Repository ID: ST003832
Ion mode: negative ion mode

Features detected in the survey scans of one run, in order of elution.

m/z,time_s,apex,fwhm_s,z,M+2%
565.088,263,1.6e5,19,1,-
510.083,263,1.3e5,33,-,-
613.111,263,9.6e4,19,-,-
425.101,263,8.7e4,22,-,-
325.185,263,7.2e4,7,-,-
275.058,263,6.5e4,9,-,-
185.155,263,5.6e4,10,-,-
75.026,263,5.4e4,10,-,-
869.579,263,5.2e4,7,-,-
392.074,263,5.0e4,12,-,-
516.068,263,4.6e4,22,-,-
300.988,263,4.5e4,4,-,-
121.041,263,4.5e4,7,-,-
482.255,263,4.1e4,6,-,-
307.085,264,4.6e5,28,-,-
381.032,264,3.1e5,33,1,-
477.053,264,2.6e5,25,1,-
419.028,264,2.1e5,21,-,-
388.021,264,1.5e5,27,-,-
517.064,264,1.5e5,21,1,-
378.073,264,1.3e5,31,-,-
374.042,264,8.7e4,28,-,-
254.031,264,4.2e4,21,-,-
393.085,265,9.2e4,44,-,-
110.976,265,9.2e4,15,-,-
169.015,265,8.3e4,33,-,-
334.019,265,5.7e4,28,-,-
142.051,265,5.6e4,27,-,-
748.534,265,5.5e4,15,-,-
185.082,265,5.0e4,13,-,-
306.088,266,1.5e5,24,-,-
265.148,266,4.7e4,19,-,-
436.079,266,3.6e5,41,-,-
243.051,266,1.9e5,31,-,-
221.022,266,1.0e5,25,-,-
250.057,266,6.4e4,7,-,-
154.015,266,5.1e4,10,-,-
480.081,266,5.1e4,25,-,-
250.145,266,4.2e4,4,-,-
117.015,268,1.9e5,15,-,-
91.029,268,1.2e5,31,-,-
117.053,268,1.2e5,27,-,-
182.991,268,1.2e5,44,-,-
308.088,268,7.5e4,12,-,-
335.063,268,7.1e4,33,-,-
795.149,268,6.4e4,19,-,-
819.564,268,5.9e4,9,-,-
219.107,268,5.2e4,21,-,-
564.091,268,5.0e4,19,-,-
406.032,268,4.5e4,12,-,-
242.031,268,4.3e4,12,-,-
247.027,268,4.0e4,9,-,-
87.009,269,3.9e5,16,-,-
150.049,269,3.2e5,34,1,-
335.080,269,2.8e5,28,-,-
466.089,269,1.4e5,29,-,-
88.988,269,1.3e5,10,-,-
89.002,269,1.3e5,18,-,-
116.986,269,1.2e5,10,-,-
137.036,269,9.6e4,37,-,-
311.169,269,9.2e4,3,-,-
156.076,269,8.0e4,15,-,-
380.073,269,8.0e4,31,-,-
334.084,269,7.9e4,21,-,-
793.549,269,7.9e4,25,-,-
203.037,269,6.9e4,15,-,-
418.081,269,6.6e4,19,-,-
151.004,269,6.5e4,12,-,-
764.569,269,6.4e4,18,-,-
594.965,269,6.0e4,4,-,-
462.070,269,5.9e4,34,-,-
208.986,269,5.7e4,6,-,-
221.120,269,4.6e4,9,-,-
716.527,269,4.2e4,10,-,-
420.033,269,4.0e4,24,-,-
363.050,269,4.0e4,6,-,-
435.095,269,3.9e4,46,-,-
422.047,270,4.9e5,42,1,-
469.118,270,1.4e5,16,-,-
261.043,270,5.2e4,19,-,-
364.058,270,4.4e4,19,-,-
451.029,270,4.3e4,31,-,-
243.013,271,1.8e5,44,-,-
170.092,271,1.3e5,22,-,-
361.040,271,7.7e4,40,-,-
87.045,271,7.7e4,160,-,-
599.093,271,6.5e4,25,-,-
439.079,271,5.8e4,30,-,-
112.004,271,5.7e4,7,-,-
82.030,271,3.9e4,7,-,-
173.096,272,2.7e5,19,-,-
72.993,272,2.1e5,113,-,-
466.054,272,1.3e5,35,-,-
100.986,272,6.0e4,13,-,-
488.086,272,5.0e4,24,-,-
132.930,272,4.7e4,7,-,-
87.009,274,3.8e5,57,-,-
408.097,274,3.5e5,52,-,-
432.119,274,1.4e5,40,-,-
221.019,274,1.2e5,27,-,-
